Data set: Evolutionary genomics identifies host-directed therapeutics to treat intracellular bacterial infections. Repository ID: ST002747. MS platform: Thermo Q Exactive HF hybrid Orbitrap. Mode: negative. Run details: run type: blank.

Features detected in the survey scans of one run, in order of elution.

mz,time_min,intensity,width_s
145.9417,1.02,6.3e5,2
326.8300,1.02,6.2e5,2
98.9068,1.02,5.4e5,2
306.8685,1.02,5.2e5,2
103.9202,1.02,5.0e5,2
334.8635,1.02,4.4e5,2
207.9186,1.02,4.4e5,2
197.8897,1.02,4.3e5,2
232.7637,1.02,4.0e5,2
147.9389,1.02,3.6e5,2
335.8618,1.02,3.5e5,2
234.7614,1.02,3.2e5,2
298.8350,1.02,2.8e5,2
194.9242,1.02,2.6e5,3
90.9336,1.02,2.5e5,2
230.7662,1.02,2.4e5,2
100.9534,1.02,2.1e5,2
328.8269,1.02,2.0e5,2
96.9696,1.02,1.7e5,3
148.9186,1.02,1.6e5,2
100.9050,1.02,1.4e5,2
156.0124,1.02,1.4e5,2
199.8868,1.02,1.2e5,1
258.0804,1.02,1.2e5,1
210.0592,1.02,1.1e5,3
307.8560,1.02,1.0e5,2
92.9290,1.02,9.6e4,2
142.8965,1.02,9.2e4,1
236.7589,1.02,8.7e4,2
100.9036,1.02,7.2e4,2
223.7983,1.02,6.9e4,2
116.0716,1.03,6.1e4,4
203.9366,1.04,6.6e5,2
349.8672,1.04,6.3e5,3
128.8780,1.04,6.1e5,2
321.8722,1.04,5.2e5,2
182.8965,1.04,4.8e5,2
138.8601,1.04,4.6e5,2
316.8012,1.04,2.8e5,1
138.9067,1.04,1.9e5,2
